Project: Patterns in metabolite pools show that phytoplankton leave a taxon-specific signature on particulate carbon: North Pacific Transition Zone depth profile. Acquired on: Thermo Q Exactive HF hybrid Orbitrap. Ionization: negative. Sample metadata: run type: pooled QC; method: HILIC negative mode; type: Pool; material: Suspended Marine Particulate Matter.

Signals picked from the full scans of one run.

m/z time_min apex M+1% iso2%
169.069 3.71 2.3e5 - -
76.969 3.71 1.2e5 - -
61.010 3.72 1.4e5 - -
111.019 3.74 1.3e5 - -
132.056 3.75 2.4e5 - -
86.024 3.75 1.6e5 - -
157.015 3.75 1.0e5 - -
61.037 3.77 1.9e5 - -
100.039 3.78 1.2e5 - -
129.055 3.78 1.0e5 - -
215.074 3.80 1.2e5 - -
137.035 3.81 4.1e5 - -
60.973 3.81 1.5e5 - -
93.045 3.83 1.7e5 - -
154.087 3.83 1.4e5 - -
61.998 3.84 2.1e5 - -
91.039 3.84 8.0e4 - -
157.050 3.89 1.7e5 - -
123.055 3.90 1.5e5 - -
256.086 3.92 1.7e5 - -
214.081 3.92 1.1e5 - -
421.169 3.92 1.1e5 - -
60.974 3.95 1.9e5 - -
157.015 4.00 1.3e5 - -
171.066 4.00 1.3e5 - -
238.109 4.01 2.0e5 - -
100.039 4.01 1.0e5 - -
61.005 4.03 2.1e5 - -
120.056 4.03 1.7e5 - -
60.974 4.04 2.3e5 - -
98.024 4.06 1.3e5 - -
110.035 4.07 1.1e5 - -
81.045 4.09 1.8e5 - -
129.055 4.10 1.6e5 - -
132.056 4.12 3.0e5 - -
346.873 4.13 1.8e5 - -
214.833 4.15 2.9e5 - -
61.004 4.16 2.1e5 - -
130.930 4.16 1.9e5 - -
60.978 4.16 1.6e5 - -
86.024 4.16 1.5e5 - -
157.050 4.16 1.2e5 - -
61.009 4.19 2.3e5 - -
60.979 4.19 2.1e5 - -
216.830 4.19 1.2e5 - -
426.839 4.21 3.4e5 - -
227.568 4.21 2.3e5 - -
107.933 4.21 1.9e5 - -
61.027 4.22 3.8e5 - -
186.007 4.24 1.6e5 - -
284.268 4.25 1.7e5 - -
348.870 4.25 1.3e5 - -
60.957 4.27 4.0e5 - -
212.835 4.27 2.9e5 - -
110.975 4.27 1.7e5 - -
89.023 4.27 1.4e5 - -
61.028 4.28 2.4e5 - -
213.073 4.28 1.5e5 - -
115.939 4.28 1.0e5 - -
88.003 4.31 1.4e5 - -
61.037 4.33 1.5e5 - -
328.906 4.33 1.0e5 - -
355.099 4.34 1.9e5 - -
428.837 4.38 4.0e5 - -
562.875 4.39 1.6e5 - -
226.054 4.39 1.3e5 - -
199.170 4.39 1.2e5 - -
100.985 4.41 1.9e5 - -
95.979 4.41 1.1e5 - -
79.956 4.41 9.3e4 - -
60.974 4.42 1.5e5 - -
171.066 4.42 8.8e4 - -
167.054 4.44 1.3e5 - -
129.055 4.45 1.1e5 - -
86.024 4.47 2.1e5 - -
60.974 4.48 1.6e5 - -
96.969 4.48 1.0e5 - -
60.980 4.50 2.7e5 - -
151.039 4.51 1.0e5 - -
79.956 4.53 1.1e5 - -
250.037 4.54 1.4e5 - -
138.019 4.54 1.2e5 - -
88.003 4.56 1.1e5 - -
157.015 4.65 1.1e5 - -
76.969 4.65 1.0e5 - -
238.128 4.66 1.4e5 - -
110.035 4.66 1.0e5 - -
124.051 4.66 1.0e5 - -
95.979 4.68 1.1e5 - -
199.170 4.68 9.3e4 - -
82.040 4.69 3.2e5 - -
91.029 4.69 2.0e5 - -
138.019 4.69 1.2e5 - -
81.045 4.71 1.7e5 - -
346.873 4.72 1.5e5 - -
134.046 4.75 4.0e5 - -
129.055 4.75 1.3e5 - -
328.906 4.75 1.2e5 - -
60.980 4.77 2.4e5 - -
381.204 4.78 2.8e5 - -
227.202 4.78 1.7e5 - -
421.169 4.78 1.0e5 - -
348.870 4.78 9.3e4 - -
338.910 4.80 1.8e5 - -
61.009 4.81 2.1e5 - -
124.051 4.81 1.5e5 - -
61.998 4.85 2.4e5 - -
129.091 4.85 1.7e5 - -
250.037 4.85 1.3e5 - -
61.027 4.86 3.7e5 - -
560.877 4.86 3.4e5 - -
562.875 4.86 2.6e5 - -
125.899 4.86 2.2e5 - -
154.087 4.86 1.1e5 - -
72.992 4.86 1.0e5 - -
88.003 4.88 1.2e5 - -
293.176 4.88 8.8e4 - -
60.976 4.91 1.6e5 - -
346.873 4.91 1.6e5 - -
105.935 4.92 3.4e5 - -
421.169 4.94 1.2e5 - -
256.086 4.95 1.4e5 - -
100.960 4.98 2.4e5 - -
61.004 4.98 1.9e5 - -
96.969 5.00 1.0e5 - -
157.015 5.00 8.8e4 - -
123.055 5.01 2.0e5 - -
100.039 5.06 1.3e5 - -
293.177 5.06 8.9e4 - -
103.998 5.07 2.1e5 - -
107.933 5.07 1.7e5 - -
95.979 5.07 1.4e5 - -
61.027 5.09 3.4e5 - -
132.056 5.09 2.8e5 - -
61.009 5.09 2.3e5 - -
60.974 5.10 2.1e5 - -
112.985 5.12 1.4e5 - -
64.000 5.12 1.3e5 - -
227.567 5.15 2.3e5 - -
61.006 5.15 1.9e5 - -
104.043 5.18 9.3e4 - -
60.979 5.21 1.8e5 - -
61.027 5.23 3.6e5 - -
306.769 5.23 1.3e5 - -
188.905 5.24 1.6e5 - -
76.969 5.26 1.3e5 - -
86.024 5.26 1.3e5 - -
72.992 5.26 1.2e5 - -
304.771 5.27 1.8e5 - -
250.037 5.27 1.5e5 - -
132.056 5.29 2.5e5 - -
60.975 5.29 2.0e5 - -
81.045 5.29 1.9e5 - -
316.740 5.30 2.6e5 - -
362.715 5.32 2.6e5 - -
360.716 5.32 2.1e5 - -
438.808 5.32 1.9e5 - -
138.019 5.32 1.3e5 - -
82.029 5.35 1.5e5 - -
129.091 5.35 1.4e5 - -
60.957 5.39 3.7e5 - -
167.054 5.39 1.3e5 - -
61.017 5.45 4.0e5 - -
146.965 5.45 2.3e5 - -
98.024 5.47 1.2e5 - -
168.058 5.47 1.0e5 - -
91.039 5.48 3.4e5 - -
273.077 5.50 2.6e5 - -
81.045 5.50 1.6e5 - -
72.992 5.50 1.4e5 - -
213.073 5.50 1.4e5 - -
86.024 5.53 2.1e5 - -
125.899 5.53 2.0e5 - -
129.055 5.53 1.4e5 - -
157.015 5.54 1.3e5 - -
151.039 5.54 1.1e5 - -
61.027 5.57 3.8e5 - -
227.562 5.57 2.6e5 - -
137.035 5.59 1.1e5 - -
61.005 5.60 2.0e5 - -
136.040 5.60 1.8e5 - -
172.007 5.62 2.4e5 - -
112.985 5.62 1.6e5 - -
171.066 5.63 2.6e5 - -
157.050 5.63 1.8e5 - -
328.906 5.63 1.1e5 - -
346.872 5.65 1.2e5 - -
199.170 5.65 9.2e4 - -
157.015 5.68 1.3e5 - -
215.074 5.68 9.7e4 - -
180.094 5.70 2.1e5 - -
89.023 5.70 1.9e5 - -
100.039 5.70 1.3e5 - -
348.870 5.71 1.2e5 - -
111.019 5.73 1.6e5 - -
101.035 5.76 2.1e5 - -
216.830 5.76 1.0e5 - -
61.010 5.77 1.7e5 - -
107.933 5.77 1.6e5 - -
101.023 5.77 1.5e5 - -
243.063 5.77 1.4e5 - -
256.237 5.79 2.0e5 - -
132.056 5.79 1.6e5 - -
390.176 5.79 1.5e5 - -
88.003 5.79 1.4e5 - -
82.040 5.80 2.7e5 - -
60.974 5.80 2.3e5 - -
82.029 5.80 1.8e5 - -
81.045 5.80 1.7e5 - -
91.029 5.82 2.7e5 - -
95.979 5.87 1.3e5 - -
293.176 5.87 9.8e4 - -
61.009 5.88 2.2e5 - -
256.086 5.90 1.7e5 - -
355.098 5.90 1.4e5 - -
123.055 5.94 1.5e5 - -
110.035 5.96 1.1e5 - -
238.128 5.96 1.0e5 - -
421.170 5.96 1.0e5 - -
164.071 5.97 2.8e5 - -
167.053 5.97 1.2e5 - -
417.839 5.99 9.6e4 - -
61.037 6.00 1.7e5 - -
100.039 6.00 1.1e5 - -
61.998 6.02 2.5e5 - -
112.985 6.02 1.4e5 - -
98.024 6.02 1.3e5 - -
61.009 6.03 1.7e5 - -
96.969 6.05 9.8e4 - -
82.029 6.08 2.4e5 - -
157.015 6.08 9.6e4 - -
562.875 6.09 1.3e5 - -
328.906 6.09 9.3e4 - -
120.056 6.11 1.6e5 - -
227.560 6.12 2.4e5 - -
111.019 6.12 8.4e4 - -
80.011 6.14 1.3e5 - -
355.099 6.17 1.7e5 - -
421.169 6.18 1.4e5 - -
129.091 6.20 1.9e5 - -
61.010 6.22 1.9e5 - -
238.128 6.22 1.2e5 - -
346.873 6.23 1.6e5 - -
129.055 6.23 1.4e5 - -
88.003 6.23 1.4e5 - -
61.027 6.25 4.2e5 - -
238.109 6.25 1.9e5 - -
213.073 6.25 1.3e5 - -
154.087 6.26 1.4e5 - -
239.140 6.28 2.1e5 - -
96.969 6.29 1.1e5 - -
115.939 6.32 7.3e4 - -
60.957 6.34 3.4e5 - -
127.896 6.35 1.1e5 - -
61.998 6.37 2.7e5 - -
306.069 6.40 1.5e5 - -
61.037 6.41 1.9e5 - -
96.976 6.41 1.0e5 - -
76.969 6.43 2.0e5 - -
138.019 6.43 1.5e5 - -
135.030 6.44 1.8e5 - -
72.992 6.46 1.3e5 - -
216.831 6.47 1.2e5 - -
157.050 6.50 1.2e5 - -
98.024 6.50 1.1e5 - -
82.029 6.52 2.8e5 - -
92.024 6.52 2.5e5 - -
145.051 6.52 2.1e5 - -
123.055 6.52 1.7e5 - -
84.008 6.56 3.9e5 - -
100.985 6.56 1.9e5 - -
112.985 6.56 1.6e5 - -
171.066 6.56 1.1e5 - -
100.039 6.56 9.9e4 - -
151.039 6.56 9.6e4 - -
96.969 6.58 1.4e5 - -
61.010 6.61 2.8e5 - -
60.979 6.61 2.1e5 - -
284.268 6.61 1.6e5 - -
79.956 6.62 1.8e5 - -
72.992 6.64 1.3e5 - -
88.003 6.67 1.3e5 - -
91.039 6.67 1.2e5 - -
143.034 6.68 1.9e5 - -
158.911 6.74 1.7e5 - -
82.040 6.76 4.1e5 - -
82.029 6.76 4.0e5 - -
92.024 6.76 3.2e5 - -
110.035 6.76 2.5e5 - -
134.035 6.76 1.6e5 - -
61.027 6.77 3.8e5 - -
90.970 6.77 1.0e5 - -
283.130 6.79 1.7e5 - -
114.019 6.79 1.0e5 - -
61.005 6.80 1.6e5 - -
157.050 6.83 1.6e5 - -
172.958 6.85 1.3e5 - -
328.906 6.85 1.2e5 - -
421.169 6.88 1.2e5 - -
338.910 6.88 1.1e5 - -
130.930 6.88 1.0e5 - -
60.957 6.91 3.0e5 - -
381.735 6.91 8.3e4 - -
87.008 6.92 2.4e5 - -
127.897 6.92 1.1e5 - -
104.042 6.92 8.6e4 - -
227.564 6.94 2.3e5 - -
61.004 6.94 2.1e5 - -
92.024 6.95 3.9e5 - -
120.056 6.95 3.6e5 - -
171.067 6.95 2.9e5 - -
123.055 6.95 2.8e5 - -
134.035 6.95 2.7e5 - -
105.045 6.95 2.7e5 - -
148.051 6.95 2.6e5 - -
157.051 6.95 2.5e5 - -
130.040 6.95 2.4e5 - -
118.040 6.95 2.4e5 - -
101.023 6.95 1.8e5 - -
147.067 6.95 1.6e5 - -
100.039 6.95 1.3e5 - -
187.061 6.95 1.2e5 - -
136.051 6.95 1.2e5 - -
129.055 6.95 9.5e4 - -
61.009 7.00 1.8e5 - -
60.978 7.00 1.6e5 - -
157.015 7.00 1.0e5 - -
88.003 7.00 8.6e4 - -
216.830 7.01 1.1e5 - -
96.976 7.03 1.2e5 - -
562.875 7.04 1.1e5 - -
249.970 7.04 9.7e4 - -
140.071 7.04 8.0e4 - -
61.011 7.06 2.1e5 - -
135.944 7.09 4.0e5 - -
135.029 7.09 1.4e5 - -
64.000 7.09 1.4e5 - -
61.027 7.13 3.7e5 - -
103.998 7.13 2.1e5 - -
129.091 7.13 1.5e5 - -
227.202 7.13 1.3e5 - -
355.099 7.16 1.7e5 - -
112.985 7.16 1.4e5 - -
82.029 7.18 2.1e5 - -
121.051 7.18 1.5e5 - -
159.067 7.18 8.3e4 - -
129.055 7.19 1.0e5 - -
79.956 7.22 1.2e5 - -
205.832 7.24 9.0e4 - -
227.562 7.25 2.5e5 - -
60.957 7.30 3.6e5 - -
256.237 7.30 1.4e5 - -
158.008 7.30 9.4e4 - -
60.974 7.32 1.8e5 - -
157.015 7.32 1.0e5 - -
164.035 7.33 1.4e5 - -
132.056 7.38 3.9e5 - -
120.056 7.38 2.6e5 - -
105.045 7.38 1.8e5 - -
158.911 7.38 1.2e5 - -
102.055 7.38 1.2e5 - -
121.051 7.39 2.4e5 - -
130.930 7.39 1.8e5 - -
112.985 7.39 1.4e5 - -
283.134 7.39 1.0e5 - -
210.060 7.39 8.7e4 - -
227.559 7.41 1.9e5 - -
126.030 7.41 9.0e4 - -
116.071 7.44 4.0e5 - -
256.086 7.45 2.6e5 - -
127.896 7.45 1.2e5 - -
92.024 7.47 3.1e5 - -
82.040 7.47 3.0e5 - -
134.035 7.47 2.4e5 - -
136.051 7.47 1.9e5 - -
171.067 7.47 1.7e5 - -
95.024 7.47 1.6e5 - -
131.036 7.47 1.6e5 - -
187.061 7.47 1.0e5 - -
98.024 7.48 1.1e5 - -
130.086 7.50 3.3e5 - -
61.027 7.51 4.1e5 - -
169.098 7.51 3.6e5 - -
135.029 7.51 1.6e5 - -
151.039 7.51 9.5e4 - -
61.009 7.53 2.1e5 - -
205.832 7.53 1.2e5 - -
214.833 7.56 3.6e5 - -
346.873 7.56 2.5e5 - -
96.969 7.56 1.5e5 - -
89.023 7.56 1.3e5 - -
173.045 7.56 1.2e5 - -
227.202 7.56 1.0e5 - -
96.976 7.56 9.8e4 - -
165.040 7.56 9.1e4 - -
216.830 7.59 1.3e5 - -
226.054 7.59 1.2e5 - -
151.062 7.61 1.5e5 - -
116.928 7.61 1.0e5 - -
102.055 7.61 8.5e4 - -
